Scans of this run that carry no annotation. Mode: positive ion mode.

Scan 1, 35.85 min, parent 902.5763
902.572	100
884.540	8
859.388	4
857.640	7
844.437	6
816.608	11
815.542	93
717.532	7
652.502	4
625.175	4
618.314	21
602.645	3
575.286	5
574.219	12
525.254	5
509.284	7
501.265	3
389.042	4

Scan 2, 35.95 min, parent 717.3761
700.626	63
699.569	53
674.242	100
659.541	40
657.002	72
653.577	48
629.356	40
619.541	90
581.712	54
575.536	47
512.452	51
483.203	65
463.269	40
455.476	38
397.870	34
375.183	95
309.308	52
217.196	65

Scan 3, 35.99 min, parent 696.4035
678.294	60
677.653	100
668.728	24
655.409	16
653.922	43
637.829	50
598.617	94
597.860	26
580.872	55
559.912	22
555.586	32
521.466	35
478.281	16
414.437	30
384.186	21
380.320	23
367.037	28
201.139	37

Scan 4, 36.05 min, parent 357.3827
339.317	69
327.145	28
321.169	17
311.159	94
300.257	69
299.075	66
297.337	53
283.149	100
277.325	43
269.022	56
253.283	30
227.156	27
209.134	62
165.141	33
125.041	33
81.089	20

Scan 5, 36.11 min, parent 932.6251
915.760	12
914.757	21
902.484	13
896.617	15
888.509	21
874.620	10
873.744	31
869.289	14
848.464	9
847.449	12
845.653	20
828.644	10
812.593	16
809.466	17
747.713	20
691.203	10
627.469	15
621.445	100

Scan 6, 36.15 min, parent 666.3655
621.310	100
565.247	13
509.185	41
453.122	8
433.153	5
335.176	10
279.114	10
271.205	7
223.051	5
215.143	3

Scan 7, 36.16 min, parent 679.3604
662.485	53
661.509	100
643.626	25
635.278	13
623.134	10
621.594	20
618.293	13
615.897	22
597.996	15
597.139	9
538.546	15
502.275	9
450.359	14
413.357	12
410.180	12
373.274	19
252.128	7
195.086	8

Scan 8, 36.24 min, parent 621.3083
621.316	51
566.046	4
565.258	100
509.199	38
453.090	4
433.153	10
335.145	18
279.076	5
271.204	13
241.146	8
215.064	4

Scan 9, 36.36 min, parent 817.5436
799.638	10
754.873	3
730.536	3
729.483	3
688.441	17
676.677	3
632.381	100
631.343	8
577.001	5
576.310	46
575.593	9
219.182	8

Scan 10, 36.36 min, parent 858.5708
771.486	6
673.515	35
651.534	17
207.998	100
184.073	41
120.966	17
110.021	5

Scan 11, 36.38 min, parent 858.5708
858.567	23
840.627	9
771.473	57
760.606	11
673.556	100
651.634	19
207.963	9

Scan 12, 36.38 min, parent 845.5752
770.240	3
721.495	4
704.496	4
662.482	12
472.859	3
345.868	3
219.174	100
184.073	16
163.111	20

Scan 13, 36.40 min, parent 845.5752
827.610	46
810.697	4
809.612	4
802.490	23
789.522	6
786.551	26
784.779	5
721.503	17
704.652	7
688.472	7
660.514	4
645.569	4
633.168	5
632.223	61
576.248	100
561.507	6
538.374	4
219.154	19

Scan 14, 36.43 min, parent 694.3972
676.371	48
674.255	43
638.488	100
637.424	57
635.867	51
628.968	25
627.967	38
613.039	40
609.376	26
582.045	37
573.458	29
509.286	27
499.288	32
493.544	32
465.260	49
438.113	32
426.193	38
386.179	30

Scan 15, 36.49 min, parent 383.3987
365.401	100
353.164	10
347.940	11
338.376	94
324.354	8
323.271	7
321.198	12
295.340	12
273.225	7
271.137	24
261.329	13
247.218	31
213.130	7
211.161	7
208.990	15
189.093	10
175.026	11
161.145	11

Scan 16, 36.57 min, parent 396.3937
379.318	45
378.303	100
361.221	40
351.354	13
337.260	16
332.230	23
324.261	11
320.272	11
314.120	12
311.200	14
298.150	16
297.357	20
254.186	22
243.247	11
238.175	12
223.052	75
212.146	8
109.113	8

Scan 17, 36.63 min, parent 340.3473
323.274	100
322.285	7
305.270	44
304.322	3
303.361	3
284.282	3
270.234	4
256.221	3

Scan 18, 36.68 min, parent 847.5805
830.390	10
829.509	39
804.490	15
803.655	9
797.729	18
789.756	12
788.707	100
787.947	16
768.580	9
734.190	9
706.620	20
662.763	46
634.331	14
578.274	11
550.295	17
494.233	53
388.264	9
219.169	11

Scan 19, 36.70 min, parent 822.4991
822.496	75
804.520	8
604.331	100
386.133	35

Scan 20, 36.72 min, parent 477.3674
461.155	17
460.318	66
459.339	100
458.382	31
445.298	22
433.116	32
418.373	25
417.335	33
406.449	27
393.094	21
377.163	38
376.216	24
368.246	22
341.286	36
339.338	22
332.249	17
206.010	19
137.035	21

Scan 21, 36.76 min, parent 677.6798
666.249	11
660.486	6
659.586	11
655.144	5
645.585	6
621.360	7
617.315	9
602.413	6
592.331	27
590.272	6
583.621	6
536.379	7
437.204	5
407.434	4
340.335	65
339.341	100
338.380	58
323.346	7

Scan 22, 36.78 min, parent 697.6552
681.295	14
654.323	9
653.043	17
643.056	6
639.858	26
613.789	8
612.640	8
600.700	100
578.618	6
574.655	8
573.553	7
522.412	8
490.213	8
409.384	5
400.362	5
394.068	5
392.300	6
221.026	8

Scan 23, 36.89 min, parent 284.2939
284.292	100
267.310	12
266.236	15
249.303	6
248.274	10
214.230	1
212.181	1
195.158	1
191.049	1
186.118	1
158.112	1
156.126	1
137.137	1
134.975	1
128.114	1
116.116	1

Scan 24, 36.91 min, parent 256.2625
196.914	100
109.140	88

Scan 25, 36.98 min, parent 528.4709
512.142	16
511.469	100
510.473	56
499.511	10
497.369	10
483.422	68
482.467	9
470.359	22
465.438	65
458.451	9
443.319	11
382.417	16
381.349	25
367.395	17
356.362	13
344.335	12
297.278	12
255.162	9

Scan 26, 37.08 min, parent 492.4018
475.337	6
474.400	8
447.360	100
432.442	5
429.433	5
407.071	4
271.230	3
270.248	80

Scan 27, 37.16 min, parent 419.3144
307.113	3
293.115	16
289.108	14
275.045	100
261.066	16
148.960	4
141.179	9
127.075	52
113.110	6
85.076	11

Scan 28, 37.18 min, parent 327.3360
277.201	4
233.035	22
211.960	3
174.992	21
165.189	3
164.920	12
153.069	9
141.018	4
137.026	4
126.056	4
109.101	5
106.868	3
98.984	100

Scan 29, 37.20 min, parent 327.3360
310.275	4
309.208	23
291.324	3
285.184	4
281.292	20
263.236	4
253.192	3
251.035	100
221.121	4
213.218	3
175.044	13

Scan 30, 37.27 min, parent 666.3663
621.310	100
565.247	13
509.185	40
453.122	9
433.153	6
335.176	11
279.114	10
271.205	8
223.051	4
215.143	3

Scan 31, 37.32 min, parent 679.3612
666.537	18
662.493	100
661.769	85
660.878	60
634.882	15
594.123	30
589.069	23
550.058	16
549.259	27
493.313	15
479.433	15
475.757	21
473.370	15
472.318	16
373.461	20
309.202	16
307.341	14
289.246	15

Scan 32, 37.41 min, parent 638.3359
620.439	6
582.880	3
582.261	100
581.375	19
578.301	3
553.111	4
526.415	6

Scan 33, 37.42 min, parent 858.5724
771.482	7
760.429	5
673.514	36
651.533	13
549.199	5
531.181	4
509.203	23
207.998	100
184.073	14
120.966	22
110.021	4

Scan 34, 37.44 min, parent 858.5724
799.466	4
771.528	61
760.558	27
673.550	100
651.579	28
531.133	4
509.200	16
207.936	14

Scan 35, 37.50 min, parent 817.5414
799.664	52
795.502	24
781.296	16
770.397	15
755.556	15
719.498	34
676.647	74
661.561	14
647.383	14
576.286	26
562.477	19
551.306	15
481.312	100
466.204	19
457.403	64
383.272	15
365.180	29
311.339	17

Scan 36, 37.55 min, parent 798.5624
739.488	9
615.494	100
575.510	3
260.164	3
219.174	3
184.073	44
146.981	18

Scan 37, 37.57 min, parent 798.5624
798.554	15
780.588	13
740.063	5
739.443	100
711.687	3
615.624	19
580.221	3
544.442	5
526.396	4

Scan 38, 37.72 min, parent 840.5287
823.547	5
822.640	100
804.594	16
779.553	15
753.728	7
742.716	6
699.528	17
681.518	10
663.626	9
655.680	25
633.663	5
622.349	13
606.472	33
604.427	7
603.547	7
588.431	16
482.326	6
341.295	17

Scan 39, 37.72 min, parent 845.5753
789.943	4
757.771	3
662.482	12
529.669	3
470.230	13
364.187	17
346.176	8
219.174	100
184.073	9
163.111	36

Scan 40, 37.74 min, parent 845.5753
827.521	3
786.591	8
745.604	3
744.518	7
688.351	100
660.748	5
632.387	28
576.308	4
526.381	11
470.272	10
219.128	5

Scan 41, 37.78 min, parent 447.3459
447.342	100
431.255	27
430.528	17
429.287	81
387.315	19
383.411	12
364.318	9
362.032	8
343.033	8
327.279	7
307.121	52
289.133	70
275.299	6
241.015	6
191.095	8
163.209	15
149.040	8
141.132	36

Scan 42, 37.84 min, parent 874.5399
856.655	72
846.709	4
842.491	6
831.476	16
818.703	5
815.637	6
814.623	9
789.545	13
787.565	61
776.638	5
707.710	5
689.590	100
688.702	6
687.551	6
676.606	7
671.654	5
631.769	6
529.523	5

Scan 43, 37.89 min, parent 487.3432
471.392	15
470.352	100
469.339	65
442.446	3
405.341	3
404.308	25
386.243	6
348.414	28
208.093	9
205.988	4

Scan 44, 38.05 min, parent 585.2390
568.133	100
339.992	14
211.135	21

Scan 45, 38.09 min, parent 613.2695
595.596	22
580.401	18
555.342	100
549.475	14
483.542	24
437.371	43
397.382	24
355.324	31
341.423	33
321.128	27
251.214	24
233.993	40
201.075	76

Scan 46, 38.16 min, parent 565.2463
547.345	7
535.297	12
509.227	100
453.133	3
371.130	4
363.175	4

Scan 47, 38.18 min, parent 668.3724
623.314	100
622.310	9
567.248	10
566.255	4
511.190	23
510.188	15
454.122	4
428.269	3
387.861	3
336.180	4
287.306	3

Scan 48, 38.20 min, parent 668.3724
650.534	12
623.986	5
623.350	100
622.549	13
583.264	3
578.606	4
483.249	4

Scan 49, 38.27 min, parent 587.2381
570.191	100
569.179	35
341.932	6
340.103	5
212.178	5
211.111	17

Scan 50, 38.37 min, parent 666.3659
621.309	100
565.246	13
509.184	41
453.122	9
433.153	6
335.176	10
279.114	10
271.205	7
223.051	4
215.143	3

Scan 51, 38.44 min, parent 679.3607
662.553	30
661.457	100
634.917	34
633.844	10
621.449	10
618.929	10
617.655	15
589.796	26
574.059	14
552.795	21
501.282	14
457.084	11
451.468	11
423.297	18
409.240	26
407.808	12
401.227	18
131.005	15

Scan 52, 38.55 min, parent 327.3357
251.047	22
238.094	5
234.039	7
233.035	63
229.101	12
228.093	7
215.070	6
178.789	4
174.993	8
171.080	7
164.921	8
153.070	39
98.984	100
95.919	4
94.093	4

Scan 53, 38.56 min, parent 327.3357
309.218	17
285.225	3
282.983	3
282.262	7
281.177	29
279.278	5
267.080	11
253.193	4
250.976	100
225.005	3
197.241	5
174.971	10

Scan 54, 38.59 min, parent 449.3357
440.986	12
432.493	45
431.388	100
404.178	45
393.259	78
389.340	23
386.376	22
366.286	15
365.289	15
359.210	15
353.423	22
344.423	13
319.328	10
309.293	23
267.233	10
265.169	16
208.164	13
161.069	11

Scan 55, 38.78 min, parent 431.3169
414.292	100
413.122	3
348.257	55
320.904	72
320.182	3
318.885	38
292.285	4
226.254	5
208.934	10
206.096	26
170.104	12

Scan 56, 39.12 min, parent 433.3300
425.737	4
416.383	9
415.284	5
377.142	3
350.275	4
322.897	86
321.925	4
320.859	100
318.976	14
307.228	4
293.160	7
289.186	3
210.981	10
208.953	6
98.920	4

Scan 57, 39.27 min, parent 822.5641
681.504	14
639.494	10
184.073	100

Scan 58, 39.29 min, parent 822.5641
804.667	100
786.501	6
779.460	35
763.497	32
735.415	4
724.658	4
699.699	8
681.498	24
604.481	6
586.225	5
184.085	11

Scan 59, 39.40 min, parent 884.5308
866.446	3
797.526	15
699.581	100
698.598	13
697.559	10
624.615	4

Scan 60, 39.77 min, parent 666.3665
621.309	100
565.246	12
509.185	40
453.122	8
433.152	5
335.176	12
279.114	10
271.205	7
223.052	3
215.142	3

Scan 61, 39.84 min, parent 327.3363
320.037	4
253.252	5
251.046	8
233.036	16
229.102	5
216.986	4
174.992	20
171.079	5
164.920	8
153.070	11
139.885	4
133.085	5
128.954	4
98.984	100
97.102	5

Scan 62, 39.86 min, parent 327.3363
310.192	5
309.179	14
299.274	4
283.227	5
282.026	5
281.154	16
267.191	7
250.919	100
245.049	3
235.218	5
175.026	8
133.096	3

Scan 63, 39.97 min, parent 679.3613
662.462	100
661.552	89
660.660	12
641.635	23
623.362	21
619.450	49
600.801	18
594.166	21
586.066	15
573.281	14
552.360	12
546.385	17
505.509	15
494.154	15
466.849	17
422.185	14
381.161	17
361.206	14

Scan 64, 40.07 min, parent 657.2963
641.955	6
640.807	5
640.164	100
622.257	73
597.371	4
594.552	3
454.300	4
366.151	4
292.133	32
274.163	12
265.109	4

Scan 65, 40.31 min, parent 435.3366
212.947	4
210.950	14
208.953	5
171.149	4
154.122	3
98.984	100

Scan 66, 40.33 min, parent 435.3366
418.355	6
417.351	15
399.424	3
375.250	5
350.987	4
324.878	39
323.781	10
322.838	100
320.875	34
309.286	4
290.323	4
277.194	6
276.121	5
213.002	3
210.879	10
142.155	3
141.181	5
127.143	4

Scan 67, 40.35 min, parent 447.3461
431.320	28
430.394	100
429.344	86
411.393	17
389.477	17
385.302	10
364.726	15
361.934	9
349.311	18
315.308	11
307.147	28
306.225	11
293.247	9
289.159	90
240.176	8
208.123	18
179.071	9
169.123	9

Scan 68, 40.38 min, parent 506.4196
497.958	10
490.198	7
489.403	13
488.466	100
479.126	8
476.105	11
462.508	12
461.544	64
448.823	10
447.076	8
446.316	9
445.154	12
443.338	14
422.140	7
404.328	10
249.150	8
204.020	7
155.042	18

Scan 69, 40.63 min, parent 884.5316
866.604	5
826.382	5
825.637	6
799.782	3
799.161	4
797.487	39
786.616	9
699.595	100
698.733	25
697.627	12

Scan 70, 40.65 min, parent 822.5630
805.638	3
804.645	100
779.619	4
681.634	12
604.397	11
586.466	16
496.520	6
184.045	14

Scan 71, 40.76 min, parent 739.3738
730.512	27
721.543	54
720.505	45
717.317	16
694.475	31
693.160	18
641.712	25
619.518	29
618.392	16
598.514	98
597.583	93
457.254	14
376.355	26
375.234	100
364.288	24
341.366	14
185.076	13
184.004	14

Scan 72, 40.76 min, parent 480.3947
480.401	100
415.712	1
406.914	1
376.657	1
222.175	1
196.130	3
175.151	2
174.148	22
150.028	1
149.021	1
146.920	1
128.953	2
94.935	1

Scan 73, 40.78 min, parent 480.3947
463.273	3
462.438	3
435.347	100
434.378	19

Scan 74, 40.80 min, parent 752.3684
735.530	27
734.534	62
733.627	43
716.012	13
709.789	20
707.715	36
693.623	16
667.593	32
654.684	33
653.708	90
631.708	25
611.711	85
610.580	100
609.554	39
448.295	14
392.376	27
185.137	16
184.115	74

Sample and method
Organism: Mus musculus
Acquired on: LTQ Orbitrap Velos
Study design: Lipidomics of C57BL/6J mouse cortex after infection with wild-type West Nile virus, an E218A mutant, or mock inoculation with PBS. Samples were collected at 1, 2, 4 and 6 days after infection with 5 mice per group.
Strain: C57BL/6J
Treatment: wild-type West Nile virus
Material: brain cortex
Time: 2 days
Extract: MPLEx chloroform/methanol, lipid phase
Method: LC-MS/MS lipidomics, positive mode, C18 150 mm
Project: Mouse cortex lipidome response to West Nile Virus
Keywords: omics, lipidomics, WNV
MassIVE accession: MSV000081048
